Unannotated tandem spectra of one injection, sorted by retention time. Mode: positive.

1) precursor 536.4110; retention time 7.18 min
strong (>30%): 104.1069 145.9974 153.0052 157.0267 166.0716 333.9903 335.9244 400.9915 422.8591 434.8512 436.0181 531.9929 533.3929 534.3917

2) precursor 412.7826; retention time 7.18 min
strong (>30%): 337.2096 371.8805 388.8985
medium (5-30%): 193.9710 237.1105 250.1091 269.8731 319.1966 320.1911 336.8991 364.2582 370.8849 372.8895 374.7731

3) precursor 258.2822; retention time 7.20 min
strong (>30%): 158.9354 198.9168 234.9393 236.9503 252.9541 253.9513
medium (5-30%): 97.0508 135.9098 200.9312 212.9169 216.9286 237.9387 237.9602 254.9640

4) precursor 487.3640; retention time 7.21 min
strong (>30%): 487.3647
medium (5-30%): 197.0795 227.1923 243.0558 313.6685 317.1996 328.8781 350.2339 351.3670 359.0563 392.2915 419.2888 428.8605 445.2632

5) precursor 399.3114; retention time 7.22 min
strong (>30%): 399.3129
medium (5-30%): 180.9614 194.9118 236.9665 297.8980 304.9115 313.8765 314.2167 315.8930 319.0170 330.8914 331.2210 348.2478 396.8654

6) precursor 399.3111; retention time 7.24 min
strong (>30%): 399.3094
medium (5-30%): 123.0418 168.1478 184.0722 235.1746 246.8715 259.0573 295.1936 311.2903 330.9023 331.2208 356.9062 362.1212 367.1910

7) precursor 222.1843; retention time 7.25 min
strong (>30%): 134.9428 158.9710 159.1010 176.9854
medium (5-30%): 116.9338 122.9491 140.9652 143.9486 145.9253 163.9140 164.9527 170.9655 185.0185 188.9810

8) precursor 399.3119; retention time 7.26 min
strong (>30%): 399.3091
medium (5-30%): 135.0018 283.2600 284.9138 293.8718 295.2210 303.1556 308.8931 321.8885 331.2173 339.8645 357.8769 357.9146 377.8462

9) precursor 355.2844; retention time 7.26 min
strong (>30%): 301.9095 330.9180 355.2882
medium (5-30%): 117.9367 141.0030 184.9508 202.9563 212.9195 266.9549 267.1566 294.9102 297.8943 312.9073 313.8730

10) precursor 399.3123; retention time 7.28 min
strong (>30%): 221.0192 253.1493 296.3026 301.8818 314.2186 317.1925 399.3123
medium (5-30%): 295.1863 296.8715 312.8811 328.3874 330.3884 332.8965 347.2124

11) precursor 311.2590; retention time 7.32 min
strong (>30%): 148.0050 156.8896 206.9251 208.9397 216.9140 224.9152 234.9031 239.0236 242.9193 264.9006 276.8886 285.1826 290.9009 294.9031

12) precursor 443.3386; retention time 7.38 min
strong (>30%): 127.1082 136.9256 166.0639 242.8976 269.0466 309.2185 319.1983 321.8599 325.2752 360.8687 367.1338 387.3405 387.7754 443.3410

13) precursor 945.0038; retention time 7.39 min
strong (>30%): 135.0041 168.0678 352.0090 574.7758 586.5877 762.6769 782.7475 794.1138 800.9764 805.7598 840.7506 931.3839 942.8802 945.0179

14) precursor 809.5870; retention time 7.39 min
strong (>30%): 184.0748 747.4958 749.5060
medium (5-30%): 138.0574 323.1287 353.2123 492.2984 536.3027 614.5864 625.5175 649.7200 676.6825 684.8765 751.5368

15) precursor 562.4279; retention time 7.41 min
strong (>30%): 104.1078 142.0945 185.0726 220.9431 288.9308 347.2012 379.8683 380.8503 397.8096 452.8248 476.8255 480.4960 498.4733 562.4259

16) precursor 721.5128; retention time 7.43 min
strong (>30%): 184.0746 721.5045
medium (5-30%): 185.0741 232.1204 367.2138 480.3521 528.7799 529.2651 561.5220 565.7460 577.3792 592.7204 614.7098 633.7434

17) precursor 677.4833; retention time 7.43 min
strong (>30%): 184.0752 677.4858
medium (5-30%): 91.0566 104.1053 158.9655 227.1263 392.8593 468.8239 524.2863 536.5101 574.7567 588.6525 597.7604 673.9362

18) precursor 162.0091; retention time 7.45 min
strong (>30%): 116.0060 116.9295 124.0084 128.9660 133.0732 133.9816 134.0991 135.1042 136.9535 156.9744
medium (5-30%): 134.9450 146.1033 148.1213 158.9755

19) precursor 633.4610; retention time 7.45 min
strong (>30%): 633.4584
medium (5-30%): 104.1094 184.0726 226.9464 271.1202 273.0933 370.8688 395.9501 414.1738 424.8289 434.9508 521.3329 544.7562 628.7482

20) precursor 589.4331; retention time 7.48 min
strong (>30%): 589.4363
medium (5-30%): 158.9655 187.1469 275.9191 308.1695 324.9056 406.8873 435.8394 456.8528 481.0066 483.3052 494.7848 581.8399 586.3805

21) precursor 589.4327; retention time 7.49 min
strong (>30%): 589.4346
medium (5-30%): 377.1617 399.7769 427.8410 441.2951 491.9761 542.1442
weak (<5%): 197.0739 212.0900 411.8846 431.2274 480.4917 496.1344 533.3846

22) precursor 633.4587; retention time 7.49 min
strong (>30%): 633.4594
medium (5-30%): 90.9806 209.0807 235.1288 264.0946 297.1631 418.8529 450.8788 459.8054 494.8186 508.8442 512.8250 524.7922 540.2460

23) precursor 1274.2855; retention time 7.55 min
strong (>30%): 353.2673 944.0006
medium (5-30%): 354.2805 355.2822 356.2823 381.2932 396.3106 892.6143 943.6381 944.0687 944.9855 945.0754 1126.6053 1180.6586

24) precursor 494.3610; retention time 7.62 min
strong (>30%): 125.0011 133.0985 161.9199 163.0183 220.9346 221.9404 311.9437 314.2080 322.3492 331.1594 335.1735 340.3564 363.9918 380.2485

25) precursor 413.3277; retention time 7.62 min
strong (>30%): 295.1970 313.2081 331.2167 413.3276
medium (5-30%): 112.9899 141.1684 163.0153 217.1075 314.2152 319.1993 332.2192 337.2096 343.9529 352.8705

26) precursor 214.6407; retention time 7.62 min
strong (>30%): 98.9766 99.0807 112.9905 131.0022 132.0078 142.9618 145.0251 149.0140 150.0215 150.0897 176.9493 191.9418 201.9624 212.9140

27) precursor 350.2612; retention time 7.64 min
strong (>30%): 112.0288 149.0129 223.0500 231.1463 295.1966 313.2083 331.2189
medium (5-30%): 131.0016 212.1451 241.1544 296.2009 313.2745 314.2790 332.2270

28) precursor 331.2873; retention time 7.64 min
strong (>30%): 95.0854 151.9828 308.9106
medium (5-30%): 93.0673 97.1018 109.0998 131.0036 139.0084 151.1480 204.9402 230.9454 269.9156 299.9071 311.1849

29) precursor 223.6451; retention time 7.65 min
strong (>30%): 112.9912 131.0028 149.0132
medium (5-30%): 98.9760 123.1191 131.0241 134.9393 156.0506 158.9700 164.9220 168.9617 207.0654 217.0723 221.2293

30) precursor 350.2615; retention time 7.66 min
strong (>30%): 112.0269 131.0022 231.1451 240.1449 295.2025 302.8889 313.2140 313.2747 331.2172 332.2310
medium (5-30%): 114.0210 222.1361 228.9565 232.1431

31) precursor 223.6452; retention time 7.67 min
strong (>30%): 112.9908 131.0009 140.9628 149.0110 191.9459
medium (5-30%): 98.9771 101.9519 112.0321 144.8718 152.9531 158.9755 167.0245 182.9318 186.9265

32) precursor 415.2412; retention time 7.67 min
strong (>30%): 112.9917 295.1939 313.2079 314.2151 331.2195 337.2148 345.2386 413.3263
medium (5-30%): 155.0181 162.9472 257.1580 309.0401 328.0629 334.7218

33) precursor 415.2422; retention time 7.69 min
strong (>30%): 125.0018 242.9627 292.0222 292.9105 295.1971 296.2095 302.8854 313.2065 319.1929 331.2194 332.2202 343.2024 355.2227 389.2661

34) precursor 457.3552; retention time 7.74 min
strong (>30%): 457.3523
medium (5-30%): 162.9497 165.1598 269.1282 290.9111 335.0969 343.1945 343.3847 344.1952 349.2141 359.3618 361.2006 390.8422 400.9078

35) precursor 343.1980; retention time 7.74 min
strong (>30%): 105.0058 110.0086 131.0879 141.0242 147.1166 157.0317 184.0695 211.0633 253.1461 269.1697 289.9208 290.8942 304.8942 343.2006

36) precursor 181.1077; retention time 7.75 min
strong (>30%): 119.0199 121.0498 127.9870 128.9999 129.0203 132.9929 134.9393 137.0280 139.0084 151.0470 155.0330 158.9697 172.9612 174.9825

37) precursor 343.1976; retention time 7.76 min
strong (>30%): 165.0211 343.1991
medium (5-30%): 97.9705 117.1535 143.0879 145.0323 169.0238 181.0573 193.0538 207.0368 211.0722 245.0861 252.0960 282.0923

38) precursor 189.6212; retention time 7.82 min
strong (>30%): 110.9751 121.0761 131.0879 134.9417 135.0896 147.9857 149.1238 165.1266 173.0267
medium (5-30%): 95.9267 133.9724

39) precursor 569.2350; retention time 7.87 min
strong (>30%): 454.8217 569.2361
medium (5-30%): 181.0819 200.0493 295.1868 379.2750 380.2795 419.1829 442.8266 456.8358 464.4002 525.3356 554.0016 567.2950

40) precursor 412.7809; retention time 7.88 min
strong (>30%): 230.9303 241.9989 265.2538 309.2360 319.1924 321.1070 337.2066 338.2130 339.2249 340.2271 357.8656 370.8923 372.8837 388.8814

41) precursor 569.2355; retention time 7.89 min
strong (>30%): 569.2339
medium (5-30%): 209.1181 226.9580 290.1581 321.3602 331.2137 344.2113 412.7211 417.8230 431.8640 435.3244 442.0773 494.8054 501.1429

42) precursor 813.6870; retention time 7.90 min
strong (>30%): 184.0751
medium (5-30%): 185.0776 186.0762 207.9988 210.0040 278.1750 337.2805 553.2585 554.2626 710.7306 810.6124 813.6813
weak (<5%): 138.0574 363.2924

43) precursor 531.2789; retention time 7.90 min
strong (>30%): 119.0865
medium (5-30%): 104.0607 111.0422 117.0738 120.0883 123.0418 133.0650 284.1282 317.1252 339.1824 365.1307 388.3596 392.8435 436.8289

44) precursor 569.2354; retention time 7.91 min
strong (>30%): 569.2308
medium (5-30%): 183.0665 226.9494 316.9480 334.8820 375.2201 404.8545 418.8325 444.8056 452.8333 470.7953 481.0546 495.8197 567.4609

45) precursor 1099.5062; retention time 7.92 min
strong (>30%): 569.2343 570.2380 571.2251
medium (5-30%): 154.0508 554.2640 764.3983 800.0867 808.4681 923.6257 927.9614 944.0539 964.6005 1016.7443 1026.4768

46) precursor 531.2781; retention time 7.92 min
strong (>30%): 119.0865 120.0911 133.0668 184.0830 237.1687 263.1321 371.1295 442.8099 466.1818
medium (5-30%): 173.0947 194.9368 323.0643 380.9629 498.8155

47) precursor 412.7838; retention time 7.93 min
strong (>30%): 136.9279 184.0762 313.2047 317.2315 319.1986 331.2123 337.2100 339.2254 347.1790 358.2370 370.8842 372.1693 391.9013 392.7787

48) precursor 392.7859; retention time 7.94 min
strong (>30%): 124.0239 149.0213 163.0133 314.9069 320.0166 320.1875 329.0080 331.2221 334.8857 336.8881 337.2069 339.2154 355.1562 356.0307

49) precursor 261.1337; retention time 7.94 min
strong (>30%): 144.0441 165.9972 182.9345 193.9738 198.9193 200.9258 218.9359 221.9463 234.8604 234.9580 235.9413 236.9386 254.9638 255.9563

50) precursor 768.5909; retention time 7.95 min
strong (>30%): 184.0744
medium (5-30%): 136.1233 146.9834 206.0243 292.8083 337.2791 479.8114 508.3864 563.5434 624.7424 709.5239 710.5314 766.5847 768.5959

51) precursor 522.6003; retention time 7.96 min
strong (>30%): 522.6028
medium (5-30%): 104.1033 120.0905 186.9972 189.1671 190.9615 373.8720 393.8698 414.8100 425.8345 427.0222 431.8682 455.8239 464.3616

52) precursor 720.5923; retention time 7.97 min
strong (>30%): 184.0750
medium (5-30%): 107.9703 135.0018 185.0795 226.9553 279.2681 366.1430 464.3445 474.7895 506.8887 558.7853 672.2169 705.1335 720.5898

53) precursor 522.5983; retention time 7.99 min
strong (>30%): 522.6015
medium (5-30%): 104.1074 151.1424 161.9706 222.9377 270.3147 305.0818 318.8499 321.2176 323.8410 346.2563 386.4652 390.2719 395.8392

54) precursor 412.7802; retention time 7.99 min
strong (>30%): 147.1250 241.9711 254.1573 313.2069 314.9457 319.2034 337.2098 338.2159 339.2271 368.8785 369.6698 372.8991 388.9028 411.2063

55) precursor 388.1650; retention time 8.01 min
strong (>30%): 147.1170 148.1319 343.2020 368.8824
medium (5-30%): 132.0947 145.0994 184.0722 189.1682 213.0476 250.9471 272.9157 345.2155 363.2226 374.1502

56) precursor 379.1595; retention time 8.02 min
strong (>30%): 147.1179
medium (5-30%): 133.1014 148.1194 161.1367 175.1115 231.1541 263.0574 271.0645 272.9124 285.1859 293.1456 333.1143 348.9426 365.1345

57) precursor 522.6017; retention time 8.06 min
strong (>30%): 522.5987
medium (5-30%): 281.9118 287.1555 313.2773 339.2227 368.8632 369.4100 388.3439 394.8223 428.9944 465.2927 476.8559 494.8319 498.3089

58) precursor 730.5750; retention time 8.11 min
strong (>30%): 184.0742 339.2929 340.2962
medium (5-30%): 121.0980 127.1104 337.2755 338.2754 342.0988 392.2870 462.3139 512.8160 552.7844 570.2615 587.5569

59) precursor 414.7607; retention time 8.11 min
strong (>30%): 111.1135 149.0334 259.2495 300.8990 315.0764 330.0774 337.2061 339.2250 343.2016 355.2151 357.2221 371.7701 374.8887 389.8946

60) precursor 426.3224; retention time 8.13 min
strong (>30%): 220.9364 244.1492 279.1218 301.1388 321.2136 339.2460 340.2314 343.1952 360.8563 362.8525 381.2698 387.2152 416.3314 426.3229

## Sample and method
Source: Homo sapiens
Instrument: maXis
Material: sputum
Clinical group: cystic fibrosis
Method: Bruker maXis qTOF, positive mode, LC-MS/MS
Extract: ethyl acetate then methanol
Title: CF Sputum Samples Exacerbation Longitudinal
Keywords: cystic fibrosis, sputum
